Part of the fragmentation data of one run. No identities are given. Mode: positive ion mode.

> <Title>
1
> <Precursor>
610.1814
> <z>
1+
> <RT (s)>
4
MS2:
(355.0698;999);
(285.0096;289);
(221.0841;249);
(299.0617;234);
(239.0946;164);
(149.0448;148);
(281.0513;114);
(415.0364;94);
(400.9848;87);
(418.9953;85);
(167.0554;64);
(344.9768;46)
//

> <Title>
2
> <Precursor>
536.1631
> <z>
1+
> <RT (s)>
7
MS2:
(299.0617;999);
(281.0510;526);
(149.0448;478);
(415.0363;452);
(344.9762;191);
(167.0553;167);
(359.0284;152);
(223.0631;93);
(221.0840;91);
(341.0178;67);
(239.0945;63);
(326.9659;37);
(225.0426;33)
//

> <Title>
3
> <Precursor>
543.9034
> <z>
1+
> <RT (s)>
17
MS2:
(527.3129;999);
(526.3234;996);
(481.4609;799);
(499.2078;715);
(463.3908;549);
(525.7065;403);
(436.3619;203);
(424.7107;168);
(439.4550;162);
(500.2225;152);
(445.4890;148);
(497.8150;138);
(472.0497;135);
(279.2016;115);
(399.3646;111);
(367.2760;110);
(484.3969;107);
(469.6856;106)
//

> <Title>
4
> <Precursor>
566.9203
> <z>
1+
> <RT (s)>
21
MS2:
(548.8747;999);
(549.6465;682);
(526.1390;488);
(469.4034;434);
(531.0766;373);
(507.3007;372);
(503.3797;365);
(522.3602;305);
(337.8306;268);
(508.9138;214);
(427.3636;204);
(470.8766;192);
(523.5674;184);
(535.5636;177);
(251.8131;168);
(521.7496;158);
(437.1918;158);
(558.0384;156)
//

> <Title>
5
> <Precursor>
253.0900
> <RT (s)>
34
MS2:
(235.2582;999);
(181.2137;277);
(195.1906;242);
(236.2797;215);
(138.0624;207);
(178.2103;43);
(211.1257;43);
(157.1147;34);
(211.9144;31)
//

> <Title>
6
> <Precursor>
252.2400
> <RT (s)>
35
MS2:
(140.1821;999);
(234.2556;614);
(180.9904;429);
(113.9660;76);
(135.1111;68);
(155.9010;67);
(193.0326;61);
(236.1281;58);
(125.0455;58);
(167.1850;57);
(176.1531;54);
(195.9586;43);
(208.0116;37);
(217.1685;36)
//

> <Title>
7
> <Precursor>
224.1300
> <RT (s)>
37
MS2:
(152.1591;999);
(124.1650;709);
(125.1068;426);
(179.1312;257);
(180.0718;249);
(165.1957;182);
(141.1832;159);
(168.1923;100);
(201.0995;86);
(208.1565;73);
(134.8663;67);
(132.1770;61);
(139.1794;61);
(147.1395;56);
(140.1046;54);
(155.0886;51);
(181.0937;50);
(220.9111;37)
//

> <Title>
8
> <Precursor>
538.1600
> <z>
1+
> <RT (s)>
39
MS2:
(301.0587;999);
(299.0614;800);
(149.0448;723);
(417.0342;706);
(283.0482;561);
(281.0512;524);
(300.0619;403);
(346.9740;285);
(167.0554;274);
(282.0513;260);
(361.0263;165);
(151.0413;164);
(223.0640;142);
(150.0436;108);
(416.0371;102);
(415.0364;100);
(343.0144;99);
(221.0847;93)
//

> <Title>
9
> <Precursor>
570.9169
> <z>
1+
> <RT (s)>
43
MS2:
(554.2734;999);
(552.7087;944);
(507.4059;536);
(553.4875;490);
(473.3337;490);
(527.4268;460);
(490.0618;430);
(526.2062;429);
(510.3178;340);
(530.1469;315);
(480.9211;297);
(525.5125;269);
(511.1694;254);
(513.4058;245);
(491.2265;227);
(536.3347;218);
(419.4987;208);
(471.4984;207)
//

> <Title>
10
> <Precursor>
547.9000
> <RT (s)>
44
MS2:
(529.5800;999);
(530.7903;814);
(485.6560;625);
(503.0081;513);
(488.0803;376);
(484.8167;338);
(504.1313;283);
(504.7947;264);
(532.1730;197);
(490.4599;193);
(231.7542;155);
(279.2998;152);
(333.3982;135);
(292.2865;129);
(395.2081;127);
(467.4466;123);
(448.4380;122);
(463.2343;122)
//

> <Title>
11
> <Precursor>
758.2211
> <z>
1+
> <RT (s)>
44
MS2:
(299.0614;999);
(149.0447;791);
(359.0282;653);
(281.0506;420);
(221.0835;412);
(225.0426;396);
(344.9757;350);
(285.0092;263);
(341.0175;233);
(167.0555;229);
(239.0940;202);
(415.0369;193);
(355.0710;138);
(184.0727;117);
(400.6802;48);
(324.8358;47);
(728.1704;46);
(609.2974;45)
//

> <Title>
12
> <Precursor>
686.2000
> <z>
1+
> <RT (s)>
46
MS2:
(361.0252;999);
(359.0275;929);
(357.0667;625);
(355.0684;515);
(360.0291;494);
(149.0447;487);
(221.0838;408);
(343.0156;378);
(431.0858;345);
(341.0171;336);
(225.0425;330);
(356.0696;294);
(239.0948;261);
(285.0097;227);
(342.0206;219);
(429.0862;189);
(167.0561;182);
(430.0903;121)
//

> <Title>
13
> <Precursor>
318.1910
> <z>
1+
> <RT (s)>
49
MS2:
(301.2364;999);
(255.2830;559);
(273.2822;539);
(274.0886;316);
(283.2415;223);
(231.2053;209);
(165.1843;157);
(241.2924;142);
(98.9291;118);
(195.1633;113);
(207.8922;91);
(299.7650;89);
(260.3038;83);
(291.1329;81);
(125.8580;77);
(127.1279;73);
(258.2704;65);
(256.2066;61)
//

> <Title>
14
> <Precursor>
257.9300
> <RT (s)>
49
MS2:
(257.9321;999);
(232.8808;130);
(131.9945;112);
(171.1987;109);
(142.8759;108);
(108.9434;107);
(171.0571;105);
(125.8666;104);
(203.1964;104);
(111.0804;104)
//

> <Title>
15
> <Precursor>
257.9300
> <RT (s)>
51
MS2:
(241.2652;999);
(197.2334;712);
(217.0512;523);
(239.2662;408);
(198.0642;405);
(196.1756;245);
(242.2171;127);
(215.2001;119);
(95.0370;105);
(217.8879;92);
(156.8319;90);
(151.1438;74);
(187.1703;65);
(116.0040;60);
(113.9490;52);
(174.0467;52);
(214.2405;51);
(167.1499;50)
//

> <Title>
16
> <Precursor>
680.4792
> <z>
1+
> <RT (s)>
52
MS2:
(662.6001;999);
(599.8702;618);
(583.4871;511);
(581.5472;473);
(620.3547;457);
(567.5029;359);
(663.2426;358);
(617.1932;354);
(664.1420;320);
(592.3538;261);
(619.3798;260);
(510.5080;238);
(595.3846;237);
(285.3045;235);
(621.2671;227);
(644.9910;225);
(644.3461;218);
(582.2740;211)
//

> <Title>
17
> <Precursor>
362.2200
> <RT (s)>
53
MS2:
(345.2567;999);
(232.2816;630);
(344.3945;527);
(299.3638;488);
(327.2811;388);
(317.1921;383);
(302.2389;336);
(264.1837;237);
(321.1967;213);
(318.1392;200);
(316.3552;182);
(281.3155;152);
(263.1353;138);
(236.2785;135);
(303.2318;131);
(121.1485;107);
(285.7108;102);
(233.2096;101)
//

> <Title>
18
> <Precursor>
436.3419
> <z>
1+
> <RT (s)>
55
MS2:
(391.3683;999);
(418.2491;301);
(419.2687;209);
(373.3382;165);
(377.2119;132);
(392.1258;89);
(337.2784;61);
(339.3083;55);
(355.3751;53);
(232.2856;46);
(361.1583;38);
(376.3957;36);
(330.0556;34);
(393.1826;33);
(327.3630;32)
//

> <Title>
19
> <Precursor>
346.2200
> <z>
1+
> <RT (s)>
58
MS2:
(283.3415;999);
(329.1853;564);
(301.3752;561);
(328.2892;476);
(265.2607;359);
(311.2874;311);
(286.2809;261);
(303.2261;220);
(115.0893;145);
(243.3036;142);
(304.1683;141);
(284.3156;128);
(287.0994;125);
(302.2263;117);
(242.1407;117);
(267.9444;115);
(248.0713;115);
(235.1095;107)
//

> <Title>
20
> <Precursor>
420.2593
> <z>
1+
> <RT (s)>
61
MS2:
(357.2004;999);
(403.4609;874);
(402.7032;718);
(375.2784;556);
(401.8518;375);
(385.3767;352);
(290.3126;281);
(339.3402;208);
(276.3385;207);
(360.2131;169);
(297.2433;168);
(346.3695;162);
(127.1544;139);
(299.2902;137);
(294.2624;129);
(317.2809;101);
(279.1867;94);
(205.2186;93)
//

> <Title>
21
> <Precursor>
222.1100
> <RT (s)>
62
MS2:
(178.2066;999);
(204.1706;454);
(164.1553;107);
(160.1851;95);
(127.9136;68);
(169.1625;54);
(187.0916;51);
(185.7785;50);
(179.2020;50);
(149.8384;47);
(181.0781;46);
(219.1832;44);
(203.1660;41);
(89.9309;33);
(63.0739;32)
//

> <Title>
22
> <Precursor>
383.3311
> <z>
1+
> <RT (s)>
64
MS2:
(365.3546;999);
(323.3983;350);
(339.1030;233);
(338.2256;161);
(327.2315;141);
(340.2584;106);
(366.1512;94);
(325.1808;84);
(347.4056;78);
(239.2615;75);
(143.1444;74);
(310.9298;63);
(299.2438;59);
(377.7772;57);
(341.2516;50);
(350.3835;44);
(285.2411;44);
(319.1780;41)
//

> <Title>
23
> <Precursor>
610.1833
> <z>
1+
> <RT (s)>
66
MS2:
(355.0698;999);
(285.0095;278);
(221.0840;236);
(299.0616;207);
(149.0449;156);
(239.0946;155);
(281.0511;110);
(415.0364;97);
(400.9847;90);
(418.9956;76);
(167.0554;55);
(344.9763;49)
//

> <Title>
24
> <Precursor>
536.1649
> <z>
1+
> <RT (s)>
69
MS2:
(299.0616;999);
(281.0510;530);
(149.0448;491);
(415.0362;422);
(344.9758;233);
(167.0554;182);
(359.0282;158);
(223.0632;104);
(221.0841;102);
(341.0175;67);
(239.0947;58);
(225.0426;34);
(503.1046;31)
//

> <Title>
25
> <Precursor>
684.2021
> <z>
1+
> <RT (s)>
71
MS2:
(359.0283;999);
(149.0447;443);
(341.0173;397);
(225.0427;395);
(285.0092;370);
(221.0838;352);
(355.0695;291);
(239.0945;210);
(299.0616;208);
(167.0553;161);
(281.0511;101);
(418.9942;94);
(400.9859;88);
(223.0638;61);
(429.0892;54);
(342.9965;52);
(324.9879;45);
(474.9970;31)
//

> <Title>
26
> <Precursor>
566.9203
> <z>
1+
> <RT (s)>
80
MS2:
(526.0991;999);
(549.3605;671);
(548.5643;532);
(507.0727;472);
(427.2810;437);
(522.2703;435);
(477.1947;340);
(550.2092;316);
(521.4267;221);
(534.2175;213);
(421.3837;202);
(503.2706;199);
(496.3152;185);
(339.7934;157);
(508.2047;154);
(407.4657;136);
(479.5102;135);
(123.1053;134)
//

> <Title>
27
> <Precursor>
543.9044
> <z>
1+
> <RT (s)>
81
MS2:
(525.5696;999);
(526.4703;883);
(527.4666;590);
(499.3699;584);
(508.3561;562);
(484.4575;520);
(449.5152;299);
(455.1382;244);
(534.5906;214);
(344.3517;191);
(493.7324;189);
(535.2031;185);
(445.4983;174);
(515.1484;155);
(485.4766;145);
(498.3794;143);
(388.3392;138);
(500.1603;136)
//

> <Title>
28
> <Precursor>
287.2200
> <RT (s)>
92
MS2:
(269.3196;999);
(227.2403;472);
(270.2829;397);
(246.1659;189);
(178.1133;146);
(229.2168;139);
(259.2838;125);
(187.2152;124);
(217.1950;113);
(205.1677;109);
(175.0890;96);
(129.0283;90);
(125.0666;80);
(197.0449;80);
(209.2384;76);
(169.1903;76);
(172.9229;74);
(221.8564;68)
//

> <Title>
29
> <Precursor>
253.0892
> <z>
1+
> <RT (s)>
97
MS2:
(235.2899;999);
(196.2497;490);
(138.1586;254);
(236.2394;236);
(195.2262;213);
(211.1779;109);
(197.2497;94);
(139.1735;88);
(178.2311;86);
(189.2355;68);
(155.1555;54);
(182.1621;41);
(212.2403;37);
(123.1197;35)
//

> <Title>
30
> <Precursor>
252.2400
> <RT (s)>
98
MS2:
(180.9843;999);
(235.2967;561);
(153.9355;157);
(140.9391;136);
(211.2455;134);
(138.9861;95);
(88.0816;74);
(150.9877;63);
(222.0873;62);
(123.9103;57);
(168.0822;57);
(116.0052;30)
//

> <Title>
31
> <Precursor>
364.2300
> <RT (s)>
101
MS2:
(346.4217;999);
(248.2915;578);
(347.3387;512);
(301.3222;395);
(319.1532;381);
(99.0664;311);
(304.2508;238);
(328.3993;232);
(250.9464;212);
(165.0806;199);
(322.3939;188);
(305.1912;166);
(355.7875;160);
(169.1981;158);
(279.1986;157);
(308.1869;132);
(348.2721;129);
(125.1438;118)
//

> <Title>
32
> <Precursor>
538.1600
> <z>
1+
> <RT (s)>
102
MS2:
(301.0588;999);
(299.0618;899);
(417.0348;779);
(149.0449;749);
(283.0483;533);
(300.0623;417);
(281.0514;361);
(346.9742;315);
(167.0554;305);
(361.0254;288);
(151.0415;268);
(282.0504;216);
(416.0373;143);
(415.0340;136);
(344.9746;117);
(223.0679;113);
(239.0939;97);
(343.0180;91)
//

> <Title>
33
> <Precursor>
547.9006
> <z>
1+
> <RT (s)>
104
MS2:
(530.3905;999);
(529.5464;680);
(531.0588;647);
(488.0703;421);
(484.8155;375);
(503.2133;276);
(443.4070;225);
(531.8549;201);
(510.4980;194);
(539.3778;177);
(463.1494;165);
(540.1158;153);
(477.8794;143);
(483.6748;141);
(297.3423;127);
(450.3169;122);
(183.2164;119);
(467.4792;116)
//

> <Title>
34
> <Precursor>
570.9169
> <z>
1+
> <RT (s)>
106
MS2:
(552.8380;999);
(530.1128;786);
(553.5840;507);
(511.1017;457);
(513.3945;416);
(540.6191;399);
(554.2880;327);
(541.2358;307);
(507.5178;303);
(485.9438;289);
(482.1163;284);
(441.3397;263);
(508.5380;260);
(529.1569;230);
(489.8572;203);
(527.0384;199);
(459.1906;184);
(535.2908;175)
//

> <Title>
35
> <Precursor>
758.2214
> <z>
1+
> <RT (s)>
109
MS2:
(299.0617;999);
(359.0285;814);
(281.0512;673);
(149.0448;628);
(355.0699;506);
(415.0356;490);
(221.0838;384);
(225.0427;360);
(341.0179;348);
(167.0552;267);
(344.9771;223);
(239.0945;222);
(429.0892;180);
(285.0098;139);
(184.0744;104);
(475.0009;62);
(400.9826;45);
(255.1999;42)
//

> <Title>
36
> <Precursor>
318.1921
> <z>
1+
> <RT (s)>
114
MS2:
(301.3492;999);
(300.3221;593);
(258.2560;445);
(219.0504;293);
(259.0244;282);
(273.2518;281);
(225.2091;216);
(244.1533;215);
(115.1073;198);
(233.2217;191);
(272.3221;185);
(277.0460;174);
(199.1203;160);
(290.3289;107);
(282.2949;94);
(237.8967;84);
(96.9037;72);
(123.0944;69)
//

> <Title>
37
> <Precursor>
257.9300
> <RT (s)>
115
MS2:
(241.2689;999);
(217.1974;310);
(213.2686;221);
(197.2433;206);
(168.2083;159);
(199.1505;89);
(205.8395;86);
(222.2454;84);
(215.9618;81);
(152.9917;74);
(198.2399;69);
(174.1551;49);
(153.8618;46);
(154.8962;38);
(233.9874;34);
(226.0297;31)
//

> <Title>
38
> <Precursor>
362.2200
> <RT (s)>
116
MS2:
(299.2744;999);
(344.2979;974);
(317.1432;833);
(345.3008;764);
(303.2714;330);
(318.2334;330);
(302.0200;307);
(321.2208;280);
(327.3357;278);
(274.9641;220);
(298.3042;185);
(333.2613;172);
(347.3558;160);
(343.4043;144);
(286.0777;141);
(258.1264;138);
(346.1166;112);
(360.3962;103)
//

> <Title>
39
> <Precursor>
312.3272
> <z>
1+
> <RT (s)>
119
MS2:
(294.3357;999);
(295.3137;825);
(284.7335;407);
(270.2144;285);
(251.9234;279);
(266.2660;247);
(267.2584;235);
(297.7047;176);
(218.0167;135);
(271.3142;114);
(168.1577;104);
(238.1801;84);
(170.0291;81);
(240.1395;80);
(241.0350;77);
(307.8664;75);
(205.0887;71);
(215.0375;69)
//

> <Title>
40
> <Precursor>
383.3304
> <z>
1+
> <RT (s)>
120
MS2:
(383.3308;999);
(327.0781;87);
(247.2415;29);
(365.3186;14);
(163.1494;9);
(121.1024;8);
(175.1115;8);
(261.7180;7);
(135.1162;7);
(266.2937;6);
(106.9968;5)
//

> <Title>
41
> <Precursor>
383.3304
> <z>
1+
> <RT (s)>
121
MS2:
(365.3101;999);
(323.1573;267);
(327.2552;181);
(366.2348;164);
(295.3562;130);
(339.0199;107);
(341.2303;91);
(321.0522;81);
(281.2379;73);
(340.1557;67);
(256.7618;63);
(342.3475;62);
(328.2205;62);
(211.0843;62);
(325.1895;59);
(271.2904;56);
(309.2663;54);
(362.7747;53)
//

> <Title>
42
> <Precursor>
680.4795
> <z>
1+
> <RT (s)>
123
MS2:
(662.3976;999);
(663.3821;967);
(582.4706;311);
(595.2559;289);
(622.7805;284);
(636.5120;249);
(540.2700;214);
(624.5771;193);
(671.8278;186);
(674.0744;180);
(559.0904;167);
(553.4299;161);
(635.4087;139);
(468.2379;134);
(631.5374;132);
(617.1262;130);
(311.2505;130);
(653.2302;125)
//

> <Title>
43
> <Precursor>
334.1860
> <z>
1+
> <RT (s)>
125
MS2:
(317.2615;999);
(289.2526;566);
(271.1610;387);
(100.9991;262);
(275.2534;227);
(291.1205;191);
(115.1553;171);
(242.1879;144);
(298.1001;127);
(325.9241;124);
(311.0139;110);
(224.1630;89);
(292.0292;71);
(293.1080;67);
(274.3051;64);
(246.2367;63);
(97.0723;60);
(298.7339;60)
//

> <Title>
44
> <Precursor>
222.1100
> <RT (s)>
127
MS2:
(178.2260;999);
(204.2586;463);
(165.1969;461);
(181.1092;455);
(205.1342;185);
(161.1455;174);
(162.1249;160);
(164.0152;90);
(160.1156;78);
(179.1928;70);
(163.1843;66);
(148.1929;55);
(179.9860;47)
//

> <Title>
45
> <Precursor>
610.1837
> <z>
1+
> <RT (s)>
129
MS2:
(355.0699;999);
(285.0096;270);
(221.0842;243);
(299.0617;205);
(239.0947;160);
(149.0449;149);
(281.0511;116);
(415.0365;93);
(400.9846;85);
(418.9951;77);
(167.0555;55);
(344.9766;48)
//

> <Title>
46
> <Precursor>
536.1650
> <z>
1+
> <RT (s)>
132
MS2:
(299.0616;999);
(281.0510;507);
(149.0448;456);
(415.0363;430);
(344.9761;219);
(167.0553;175);
(359.0283;173);
(223.0632;100);
(221.0838;96);
(341.0178;59);
(239.0944;59);
(225.0426;34)
//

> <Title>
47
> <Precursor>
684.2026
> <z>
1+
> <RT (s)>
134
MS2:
(359.0280;999);
(341.0175;430);
(149.0446;406);
(225.0426;400);
(285.0096;372);
(221.0837;326);
(355.0692;254);
(299.0615;217);
(239.0945;168);
(167.0554;130);
(281.0509;118);
(400.9843;96);
(418.9937;77);
(223.0628;60);
(429.0880;51);
(342.9964;37);
(324.9857;35)
//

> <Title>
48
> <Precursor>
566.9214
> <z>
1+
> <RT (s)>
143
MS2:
(549.4080;999);
(526.2723;693);
(548.5909;368);
(507.1182;270);
(553.5320;248);
(550.7068;236);
(477.3835;235);
(525.2192;182);
(531.4691;151);
(520.5441;141);
(527.2419;140);
(446.4738;137);
(509.3615;120);
(522.2632;117);
(505.0331;116);
(469.3041;111);
(481.9369;110);
(557.9296;108)
//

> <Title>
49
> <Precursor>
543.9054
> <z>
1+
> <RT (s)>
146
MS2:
(526.0938;999);
(481.4656;476);
(527.2539;433);
(480.6815;200);
(484.0336;197);
(501.0978;144);
(499.6837;123);
(492.4984;117);
(508.1874;113);
(500.3081;106);
(448.2211;102);
(209.2268;101);
(439.3321;98);
(456.5193;98);
(538.5983;92);
(535.9506;80);
(467.4168;77);
(503.1128;71)
//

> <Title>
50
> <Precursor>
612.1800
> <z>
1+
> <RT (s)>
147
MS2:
(357.0672;999);
(355.0694;622);
(356.0699;389);
(221.0839;295);
(285.0094;281);
(287.0065;197);
(299.0618;192);
(149.0446;181);
(239.0944;176);
(301.0588;146);
(417.0329;114);
(420.9926;110);
(402.9828;107);
(223.0808;106);
(281.0510;102);
(286.0092;95);
(283.0488;89);
(300.0617;85)
//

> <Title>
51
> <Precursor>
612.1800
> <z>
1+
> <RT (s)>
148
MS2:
(357.1914;999);
(355.2040;559);
(356.2196;315);
(373.3139;71);
(579.3504;68);
(595.3770;66);
(594.5247;65);
(281.1346;54);
(221.2444;36);
(358.0255;32);
(223.1889;31)
//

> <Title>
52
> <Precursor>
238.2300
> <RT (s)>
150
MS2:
(139.1521;999);
(197.1118;770);
(124.1538;544);
(138.1555;494);
(196.2372;257);
(178.0785;189);
(198.1312;188);
(140.0416;78);
(155.1151;59);
(96.0174;42)
//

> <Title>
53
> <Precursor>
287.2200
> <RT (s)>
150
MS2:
(177.0675;999);
(224.9658;101);
(160.9762;76);
(185.1170;59);
(125.0003;52);
(203.1271;38);
(222.9673;36);
(162.9744;34)
//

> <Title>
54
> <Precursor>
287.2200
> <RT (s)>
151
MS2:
(269.3140;999);
(177.1525;852);
(185.2209;356);
(203.2442;252);
(242.1938;190);
(246.1404;179);
(129.8608;113);
(229.2866;111);
(189.1271;106);
(233.0172;104);
(222.8854;86);
(185.9615;86);
(244.2329;83);
(177.8311;78);
(239.0278;76);
(231.1798;74);
(250.2361;67);
(211.2705;66)
//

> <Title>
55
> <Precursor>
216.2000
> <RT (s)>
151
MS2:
(198.1851;999);
(154.9418;110);
(136.9310;91);
(111.9253;53);
(179.8931;48);
(174.9982;42)
//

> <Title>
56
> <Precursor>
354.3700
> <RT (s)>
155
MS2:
(336.3910;999);
(337.3202;990);
(267.1581;275);
(310.3457;163);
(294.0704;159);
(175.1305;135);
(338.3285;95);
(309.3285;90);
(312.2760;90);
(97.1118;87);
(293.2303;83);
(295.1455;81);
(151.0930;80);
(308.6736;76);
(282.3422;67);
(239.1996;62);
(334.2895;50);
(175.8659;47)
//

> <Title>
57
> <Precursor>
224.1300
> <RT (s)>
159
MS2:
(224.1281;999);
(165.0545;191);
(121.0648;62);
(206.0809;57);
(93.0700;39);
(206.1167;18);
(178.0857;11);
(126.0914;7)
//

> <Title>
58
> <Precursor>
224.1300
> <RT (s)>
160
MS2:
(165.2124;999);
(180.1320;561);
(122.1521;231);
(113.9852;187);
(119.9071;171);
(183.1110;93);
(210.1955;90);
(125.1549;85);
(171.0942;75);
(177.1770;72)
//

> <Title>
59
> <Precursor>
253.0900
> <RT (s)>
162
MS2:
(235.2011;999);
(207.2004;194);
(236.2774;140);
(138.1746;122);
(217.2657;88);
(195.2068;75);
(103.0801;32);
(151.1932;32)
//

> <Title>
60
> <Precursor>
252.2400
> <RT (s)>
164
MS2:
(234.2314;999);
(153.1748;909);
(206.0545;285);
(224.2640;184);
(216.2439;117);
(192.2014;83);
(207.1406;79);
(190.2101;73);
(181.1850;67);
(168.1964;42);
(211.0727;40);
(140.9774;38);
(189.2450;37)
//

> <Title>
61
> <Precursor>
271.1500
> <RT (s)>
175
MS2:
(225.2816;999);
(197.1690;158);
(169.2179;81);
(167.2117;51);
(215.1879;50);
(158.1268;39);
(179.2325;34);
(207.2451;33);
(254.2776;32)
//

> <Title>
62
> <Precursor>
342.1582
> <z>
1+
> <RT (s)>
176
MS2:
(325.2896;999);
(297.3378;259);
(213.1015;224);
(286.2896;69);
(279.2686;62);
(307.3624;62);
(326.1473;57);
(333.9879;48);
(310.3539;39);
(240.2271;36)
//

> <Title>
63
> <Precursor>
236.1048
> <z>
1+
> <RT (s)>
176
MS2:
(236.1048;999);
(178.0628;620);
(219.1021;367);
(97.0888;311);
(150.0317;40);
(154.1227;36);
(177.0551;34);
(218.1170;23)
//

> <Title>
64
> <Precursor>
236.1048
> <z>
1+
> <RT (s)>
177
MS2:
(219.2421;999);
(217.2364;156);
(192.2233;41);
(178.2292;40);
(220.2155;35)
//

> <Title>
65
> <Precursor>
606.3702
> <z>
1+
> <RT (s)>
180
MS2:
(589.4942;999);
(597.9980;549);
(571.5021;82);
(588.3868;59);
(267.3328;32)
//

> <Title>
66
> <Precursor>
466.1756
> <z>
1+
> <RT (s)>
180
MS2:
(449.3083;999);
(457.1827;228);
(448.5266;200);
(409.2380;174);
(457.8739;164);
(410.3000;65);
(421.3645;53);
(447.4379;49);
(420.3805;37)
//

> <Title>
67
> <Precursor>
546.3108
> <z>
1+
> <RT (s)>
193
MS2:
(528.4551;999);
(501.4436;775);
(529.5115;571);
(511.2479;409);
(500.5068;337);
(537.6169;238);
(479.3948;181);
(483.3200;173);
(123.0868;124);
(493.2783;117);
(443.3836;105);
(477.4157;93);
(457.6844;87);
(499.2054;83);
(514.4833;72);
(523.8892;71);
(502.4435;70);
(425.4013;69)
//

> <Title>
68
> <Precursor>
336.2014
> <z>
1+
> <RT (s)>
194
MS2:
(169.1294;999);
(318.2678;885);
(251.2182;856);
(319.3107;460);
(123.1193;245);
(301.1970;215);
(139.1295;215);
(201.1905;190);
(300.2081;125);
(115.0326;108);
(291.2219;98);
(273.2723;93);
(156.9991;73);
(294.3373;71);
(261.2720;57);
(141.1555;56);
(283.2144;53);
(109.1167;52)
//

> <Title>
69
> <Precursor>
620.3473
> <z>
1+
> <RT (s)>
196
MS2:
(611.8063;999);
(603.5547;381);
(602.6821;163);
(585.4951;126);
(575.6320;45);
(567.3868;40);
(609.3530;40);
(589.8287;32);
(612.5431;31)
//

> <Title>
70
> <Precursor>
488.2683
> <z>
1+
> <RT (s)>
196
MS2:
(133.0859;999);
(400.2008;295);
(224.0972;208);
(111.0442;184);
(177.1127;184);
(181.0833;169);
(326.1661;167);
(99.0441;158);
(356.1736;152);
(123.0417;151);
(255.1205;143);
(254.1453;139);
(256.1243;139);
(195.0979;137);
(103.0387;133);
(282.1395;130);
(134.0893;129);
(155.0700;128)
//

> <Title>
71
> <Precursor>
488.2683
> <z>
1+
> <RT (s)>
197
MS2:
(479.2904;999);
(479.9085;229);
(470.5498;107);
(399.3324;75);
(281.2156;62);
(471.3899;57);
(355.2933;50);
(400.2960;49);
(413.3200;40);
(414.3538;33);
(325.3286;33);
(453.4152;33);
(223.1428;31);
(267.2169;30)
//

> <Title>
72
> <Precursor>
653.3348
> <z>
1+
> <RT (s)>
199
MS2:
(571.1406;999);
(636.5866;796);
(489.2119;661);
(635.5430;170);
(488.5400;67);
(644.6272;62);
(593.1547;49);
(503.2751;46);
(325.2434;35)
//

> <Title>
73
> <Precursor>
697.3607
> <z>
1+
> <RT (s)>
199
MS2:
(615.2700;999);
(533.2153;665);
(680.6272;535);
(679.5544;487);
(614.6064;125);
(637.4315;58);
(532.4291;52);
(599.7455;45);
(689.1530;39)
//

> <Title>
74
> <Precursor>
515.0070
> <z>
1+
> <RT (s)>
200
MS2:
(186.9953;999);
(268.9985;549);
(104.9924;363)
//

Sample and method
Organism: Homo sapiens
Instrument: LTQ Orbitrap Velos
Preparation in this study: MPLEx chloroform/methanol extraction of cell monolayers; lipid (organic) phase analysed by LC-MS/MS on an LTQ Orbitrap Velos, positive mode, HSS T3 column.
Study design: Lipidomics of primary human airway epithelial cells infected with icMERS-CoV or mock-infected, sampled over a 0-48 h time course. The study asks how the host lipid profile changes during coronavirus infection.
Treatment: icMERS-CoV infection
Material: primary human airway epithelial cells
Method: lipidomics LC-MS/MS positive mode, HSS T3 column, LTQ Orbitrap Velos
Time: 24 h
Dataset: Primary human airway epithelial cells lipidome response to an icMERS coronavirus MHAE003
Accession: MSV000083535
